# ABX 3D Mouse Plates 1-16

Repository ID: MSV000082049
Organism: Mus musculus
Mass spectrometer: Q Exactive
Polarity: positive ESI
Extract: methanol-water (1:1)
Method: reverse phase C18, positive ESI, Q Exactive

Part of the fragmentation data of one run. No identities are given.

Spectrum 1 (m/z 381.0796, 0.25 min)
MZ	76.022	112.896	162.022	179.049	181.980	185.960	196.878	199.990	256.016	288.983	306.994	308.093	381.080
I	0.15	0.06	0.12	0.14	0.24	0.06	0.05	0.37	0.29	0.56	1.00	0.07	0.51

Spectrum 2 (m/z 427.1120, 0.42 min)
MZ	103.878	136.062	159.028	177.032	260.793	291.071	300.767	350.669	397.439	421.298
I	0.05	0.43	1.00	0.18	0.05	0.31	0.05	0.06	0.05	0.06

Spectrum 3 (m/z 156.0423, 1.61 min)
MZ	72.937	74.097	90.948	108.958	113.964	114.966	115.964	130.063	131.974	132.959	133.975	156.042
I	0.61	0.13	0.29	0.07	1.00	0.04	0.08	0.11	0.57	0.05	0.05	0.83

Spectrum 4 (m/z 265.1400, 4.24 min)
MZ	73.092	221.115	261.954	265.141
I	0.04	0.34	0.05	1.00

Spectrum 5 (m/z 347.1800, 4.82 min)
MZ	51.056	101.898	122.047	261.146	347.183
I	0.02	0.02	0.02	0.29	1.00

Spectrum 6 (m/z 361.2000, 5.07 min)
MZ	235.130	244.034	248.139	264.133	284.179	361.199
I	0.23	0.06	0.25	0.68	0.07	1.00

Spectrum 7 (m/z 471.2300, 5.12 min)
MZ	86.093	181.103	212.255	229.076	247.085	269.107	333.174	351.184	352.191	369.195	453.000
I	0.07	0.07	0.07	0.66	0.15	0.07	0.53	1.00	0.12	0.47	0.07

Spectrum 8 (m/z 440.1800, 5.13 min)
MZ	85.028	227.039	245.047	258.054	259.062	263.058	267.069	271.062	285.078	288.065	301.073	349.146	367.156
I	0.05	0.05	1.00	0.04	0.27	0.08	0.05	0.04	0.19	0.06	0.13	0.30	0.09

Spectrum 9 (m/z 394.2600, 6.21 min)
MZ	393.261	394.265
I	1.00	0.45

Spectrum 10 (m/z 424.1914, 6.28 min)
MZ	85.029	259.063	333.150	349.148	350.155	351.162	352.165	369.172
I	0.22	0.08	0.06	0.08	0.10	1.00	0.11	0.11

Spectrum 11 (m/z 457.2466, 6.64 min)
MZ	213.080	229.075	231.089	319.195	337.205	355.216	373.228	411.243
I	0.20	0.07	0.21	0.12	0.56	1.00	0.06	0.15

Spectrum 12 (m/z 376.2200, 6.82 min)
MZ	317.179	329.783	335.191	353.200	354.203	371.211
I	0.04	0.04	0.62	1.00	0.05	0.16

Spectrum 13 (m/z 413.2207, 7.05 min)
MZ	293.178	311.189	312.192	329.200	334.204	367.216
I	0.28	1.00	0.09	0.15	0.04	0.12

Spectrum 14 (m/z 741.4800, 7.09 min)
MZ	293.178	311.189	329.201	367.215	413.223
I	0.31	1.00	0.13	0.34	0.14

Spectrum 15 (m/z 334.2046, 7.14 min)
MZ	91.931	95.086	293.179	311.189	329.199
I	0.05	0.07	0.29	1.00	0.17

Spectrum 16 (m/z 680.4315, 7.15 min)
MZ	55.935	151.977	245.047	256.075	306.125	308.143	309.149	327.161	334.161	350.153	352.171	353.177	371.189	382.182
I	0.12	0.10	0.10	0.27	0.12	1.00	0.26	0.36	0.13	0.17	0.12	0.12	0.40	0.30

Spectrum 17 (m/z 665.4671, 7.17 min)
MZ	86.097	142.096	184.073	213.079	214.910	231.090	337.205	355.215
I	0.10	0.06	0.47	0.25	0.06	0.11	0.77	1.00

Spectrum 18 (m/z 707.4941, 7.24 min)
MZ	83.019	108.961	115.048	183.223	184.073	334.159	335.165	336.171	371.182	512.173	707.494
I	0.05	0.04	0.05	0.06	0.41	0.11	0.35	0.05	0.05	0.05	1.00

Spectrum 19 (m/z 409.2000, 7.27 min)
MZ	255.067	331.135	333.151	334.156	335.167	336.170	409.204
I	0.04	0.08	0.22	0.05	1.00	0.13	0.05

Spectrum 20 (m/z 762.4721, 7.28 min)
MZ	333.149	334.158	335.167	336.170	337.274	378.185
I	0.06	0.24	1.00	0.11	0.08	0.05

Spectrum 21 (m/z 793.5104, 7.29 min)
MZ	184.073	319.194	320.198	337.205	338.208	360.220	393.231	394.234	439.238
I	0.05	0.91	0.05	1.00	0.10	0.05	0.36	0.06	0.08

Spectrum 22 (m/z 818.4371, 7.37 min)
MZ	62.982	88.997	184.073	323.194	325.211	326.214	428.160	818.437
I	0.15	0.17	0.05	0.04	1.00	0.08	0.12	0.11

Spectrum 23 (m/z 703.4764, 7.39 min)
MZ	86.097	125.000	184.073	335.223	703.479
I	0.17	0.05	1.00	0.08	0.11

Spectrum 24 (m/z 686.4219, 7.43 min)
MZ	59.030	86.097	117.137	184.074	259.717	333.152	334.160	335.167	419.395
I	0.04	0.06	0.05	0.35	0.05	0.06	0.11	1.00	0.07

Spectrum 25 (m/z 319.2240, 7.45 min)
MZ	56.965	58.931	81.070	88.965	93.070	121.101	125.129	135.117	195.071	319.225
I	0.06	0.06	0.11	0.07	0.08	0.12	0.07	0.08	0.08	1.00

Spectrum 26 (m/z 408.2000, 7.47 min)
MZ	303.147	321.158	331.135	333.150	334.161	335.167	336.170
I	0.07	0.06	0.05	0.18	0.12	1.00	0.07

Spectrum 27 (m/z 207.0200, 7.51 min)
MZ	115.964	116.972	133.975	156.991	165.991	184.002
I	1.00	0.06	0.41	0.06	0.06	0.11

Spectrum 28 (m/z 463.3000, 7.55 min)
MZ	53.056	97.012	184.950	319.224	330.293	375.251	459.026	463.303
I	0.06	0.06	0.08	0.14	0.08	0.08	0.08	1.00

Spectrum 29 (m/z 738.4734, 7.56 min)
MZ	333.151	334.159	335.167	336.171	337.272
I	0.07	0.25	1.00	0.11	0.06

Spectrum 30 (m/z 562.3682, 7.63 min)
MZ	55.935	72.937	90.948	129.971	151.977	238.065	251.073	252.080	256.074	269.084	270.091	306.127	308.143	326.152
I	0.31	0.22	0.30	0.16	0.33	0.29	0.24	0.22	0.27	0.24	0.24	0.28	1.00	0.19

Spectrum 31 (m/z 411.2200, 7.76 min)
MZ	90.948	146.974	255.068	257.083	333.151	335.167	336.174	337.182	338.186	353.177	355.194	356.197	378.210	411.220
I	0.07	0.08	0.06	0.06	0.13	0.59	0.16	0.86	0.11	0.06	1.00	0.10	0.08	0.11

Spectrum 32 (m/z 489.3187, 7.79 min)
MZ	217.840	294.926	317.209	405.106	489.319
I	0.08	0.06	0.12	0.07	1.00

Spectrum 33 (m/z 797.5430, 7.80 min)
MZ	184.073	321.210	339.221	340.226	357.232	395.247	441.255
I	0.45	0.37	1.00	0.08	0.11	0.19	0.14

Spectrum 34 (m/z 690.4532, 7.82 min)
MZ	55.935	90.948	184.074	238.064	252.082	256.076	269.084	270.091	334.157	335.165	336.175	337.180	355.194	410.212
I	0.07	0.07	0.16	0.07	0.15	0.22	0.07	0.07	0.32	0.27	1.00	0.22	0.16	0.19

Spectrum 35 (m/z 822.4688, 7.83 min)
MZ	62.982	88.997	184.073	325.211	327.227	328.230	430.176	448.187	822.469
I	0.09	0.25	0.05	0.04	1.00	0.11	0.29	0.05	0.16

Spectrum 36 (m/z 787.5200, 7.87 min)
MZ	86.097	184.073	185.078	321.210	339.220	395.249
I	0.15	1.00	0.22	0.15	0.45	0.06

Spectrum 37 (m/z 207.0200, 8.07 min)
MZ	115.964	116.972	133.975	156.991	165.991	184.002
I	1.00	0.06	0.45	0.06	0.06	0.13

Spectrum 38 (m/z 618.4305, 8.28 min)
MZ	55.935	72.937	90.948	129.971	151.976	237.057	238.065	251.073	252.080	256.075	269.083	270.091	334.159	336.174
I	0.32	0.26	0.33	0.13	0.46	0.14	0.25	0.22	0.28	0.40	0.14	0.27	0.38	1.00

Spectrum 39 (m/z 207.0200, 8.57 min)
MZ	115.964	116.972	133.975	156.991	165.991	184.002
I	1.00	0.06	0.42	0.06	0.06	0.11

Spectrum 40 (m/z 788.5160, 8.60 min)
MZ	86.097	96.017	156.074	167.980	184.073	185.078	186.078	410.819	749.786	756.716
I	0.13	0.05	0.07	0.09	1.00	0.12	0.09	0.07	0.08	0.07

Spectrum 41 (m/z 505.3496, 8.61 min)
MZ	59.948	64.977	86.096	91.928	167.068	298.363	339.289	384.192	505.350
I	0.05	0.06	0.12	0.12	0.11	0.06	0.10	0.07	1.00

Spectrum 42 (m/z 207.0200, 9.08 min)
MZ	113.964	115.964	116.972	133.975	156.991	165.991	184.002
I	0.04	1.00	0.06	0.40	0.06	0.06	0.10

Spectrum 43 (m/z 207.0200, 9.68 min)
MZ	115.964	116.972	133.975	156.991	165.113	165.992	184.001
I	1.00	0.06	0.48	0.10	0.07	0.06	0.11

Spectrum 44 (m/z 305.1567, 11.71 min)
MZ	80.050	90.977	170.030	305.157
I	0.04	0.22	0.02	1.00

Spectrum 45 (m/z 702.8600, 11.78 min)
MZ	90.977	158.964	226.952	294.939	362.927
I	0.50	0.59	1.00	0.05	0.14

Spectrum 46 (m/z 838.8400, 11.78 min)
MZ	90.977	158.964	226.952	294.938	362.927	430.914
I	0.48	0.57	1.00	0.04	0.18	0.09

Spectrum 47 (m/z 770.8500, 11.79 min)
MZ	90.977	158.964	226.952	362.927	430.914
I	0.45	0.54	1.00	0.17	0.06

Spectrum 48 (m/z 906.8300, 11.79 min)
MZ	90.977	158.964	226.952	362.926	430.913
I	0.39	0.47	1.00	0.19	0.14

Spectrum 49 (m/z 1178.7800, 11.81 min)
MZ	56.958	90.977	158.965	199.873	226.952	362.927
I	0.04	0.41	0.34	0.04	1.00	0.08
